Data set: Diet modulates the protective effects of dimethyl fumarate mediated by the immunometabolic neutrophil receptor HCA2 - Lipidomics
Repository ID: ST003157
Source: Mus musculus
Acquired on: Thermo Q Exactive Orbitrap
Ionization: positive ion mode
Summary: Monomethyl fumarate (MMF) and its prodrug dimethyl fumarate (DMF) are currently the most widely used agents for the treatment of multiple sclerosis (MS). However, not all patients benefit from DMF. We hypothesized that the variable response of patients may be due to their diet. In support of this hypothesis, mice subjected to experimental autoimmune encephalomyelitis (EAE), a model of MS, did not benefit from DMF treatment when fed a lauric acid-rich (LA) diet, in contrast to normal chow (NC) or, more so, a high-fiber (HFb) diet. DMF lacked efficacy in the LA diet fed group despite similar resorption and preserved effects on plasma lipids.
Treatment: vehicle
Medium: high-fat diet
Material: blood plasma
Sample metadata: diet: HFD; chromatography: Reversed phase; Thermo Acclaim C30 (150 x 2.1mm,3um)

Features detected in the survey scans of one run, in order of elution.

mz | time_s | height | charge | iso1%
1646.3459 | 1143 | 7.1e5 | 1 | 116
1042.8138 | 1143 | 3.5e5 | - | -
716.8781 | 1143 | 2.0e5 | - | -
1772.3925 | 1146 | 9.9e5 | 1 | 124
1350.3681 | 1146 | 5.7e5 | 1 | 131
1216.3846 | 1146 | 5.3e5 | 1 | 103
1823.4089 | 1146 | 2.7e5 | - | -
1722.3786 | 1147 | 2.4e6 | 1 | 120
1010.7891 | 1147 | 1.6e6 | 1 | 59
1127.6692 | 1147 | 8.5e5 | 1 | 87
989.7971 | 1147 | 6.8e5 | 1 | 32
1009.7955 | 1147 | 6.2e5 | - | -
1848.4234 | 1147 | 6.2e5 | 1 | 117
859.6769 | 1147 | 2.4e5 | - | -
752.6736 | 1147 | 2.4e5 | - | -
833.7154 | 1147 | 2.3e5 | - | -
939.6807 | 1150 | 8.4e6 | 1 | 64
1824.4252 | 1150 | 6.8e6 | 1 | 130
1874.4397 | 1150 | 3.9e6 | 1 | 130
960.7734 | 1150 | 3.7e6 | 1 | 44
989.6960 | 1150 | 3.4e6 | 1 | 69
1018.7798 | 1150 | 2.5e6 | 1 | 73
902.7291 | 1150 | 2.2e6 | 1 | 38
930.7516 | 1150 | 2.1e6 | 1 | 66
959.7796 | 1150 | 1.9e6 | - | -
621.4857 | 1150 | 1.2e6 | 1 | 46
1023.7374 | 1150 | 1.1e6 | 1 | 63
1925.4595 | 1150 | 1.0e6 | - | -
1819.4673 | 1150 | 9.1e5 | 1 | 126
935.7069 | 1150 | 8.1e5 | 1 | 69
919.6802 | 1150 | 7.8e5 | - | -
735.5680 | 1150 | 6.0e5 | - | -
1041.7113 | 1150 | 5.8e5 | 1 | 54
1869.4854 | 1150 | 5.6e5 | 1 | 70
1195.6544 | 1150 | 5.1e5 | 1 | 48
730.6116 | 1150 | 4.7e5 | 1 | 65
1132.8884 | 1150 | 4.4e5 | 1 | 80
1841.4025 | 1150 | 3.4e5 | - | -
981.6661 | 1150 | 3.0e5 | - | -
949.7913 | 1150 | 2.6e5 | - | -
595.4703 | 1150 | 2.1e5 | - | -
580.9037 | 1150 | 1.8e5 | - | -
919.8524 | 1152 | 9.1e5 | - | -
1020.8344 | 1152 | 4.7e5 | - | -
1589.2874 | 1152 | 3.9e5 | - | -
1040.7988 | 1152 | 3.1e5 | - | -
1794.4495 | 1152 | 2.6e5 | - | -
383.3299 | 1152 | 2.4e5 | - | -
546.4581 | 1152 | 2.3e5 | - | -
689.5803 | 1152 | 2.2e5 | - | -
1064.7949 | 1152 | 1.8e5 | - | -
847.6763 | 1155 | 1.0e7 | 1 | 61
1798.4085 | 1155 | 1.4e6 | 1 | 125
863.6500 | 1155 | 7.1e5 | 1 | 59
881.7407 | 1155 | 7.1e5 | - | -
687.5667 | 1155 | 6.8e5 | - | -
779.6940 | 1155 | 5.3e5 | - | -
934.7560 | 1155 | 5.1e5 | - | -
854.7221 | 1155 | 4.2e5 | 1 | 85
1044.8329 | 1155 | 4.0e5 | 1 | 73
310.3089 | 1155 | 2.9e5 | - | -
941.7946 | 1155 | 2.4e5 | - | -
429.3709 | 1155 | 1.8e5 | - | -
912.7636 | 1157 | 4.5e6 | 1 | 63
1774.4092 | 1157 | 2.9e6 | 1 | 111
571.4705 | 1157 | 2.2e6 | - | -
886.7473 | 1157 | 2.1e6 | 1 | 63
889.6668 | 1157 | 2.1e6 | 1 | 65
1748.3931 | 1157 | 1.5e6 | 1 | 157
804.7053 | 1157 | 1.1e6 | 1 | 62
914.6710 | 1157 | 1.1e6 | - | -
783.6451 | 1157 | 7.3e5 | 1 | 42
885.6933 | 1157 | 4.5e5 | 1 | 76
736.5708 | 1157 | 3.2e5 | - | -
702.8625 | 1157 | 2.2e5 | - | -
338.3406 | 1157 | 1.8e5 | - | -
890.7785 | 1159 | 1.3e6 | 1 | 45
911.7074 | 1159 | 7.5e5 | - | -
1850.4381 | 1162 | 3.0e6 | 1 | 138
969.8313 | 1162 | 1.1e6 | 1 | 81
939.7815 | 1162 | 1.1e6 | - | -
916.7933 | 1162 | 1.1e6 | 1 | 61
956.7654 | 1162 | 7.7e5 | - | -
835.6766 | 1162 | 4.7e5 | - | -
811.6019 | 1162 | 3.7e5 | - | -
986.7886 | 1165 | 1.1e7 | 1 | 63
985.7929 | 1165 | 9.3e6 | - | -
647.5012 | 1165 | 7.7e6 | 1 | 51
1017.7117 | 1165 | 6.5e6 | 1 | 63
597.4860 | 1165 | 6.1e6 | 1 | 52
1153.6839 | 1165 | 3.3e6 | 1 | 49
1795.4698 | 1165 | 1.7e6 | 1 | 144
880.7373 | 1165 | 1.5e6 | - | -
830.7219 | 1165 | 1.4e6 | 1 | 69
1222.6740 | 1165 | 1.3e6 | - | -
1007.6827 | 1165 | 1.3e6 | 1 | 65
1769.4552 | 1165 | 1.1e6 | 1 | 96
1034.7009 | 1165 | 1.1e6 | - | -
916.7365 | 1165 | 1.0e6 | - | -
1289.6579 | 1165 | 1.0e6 | - | -
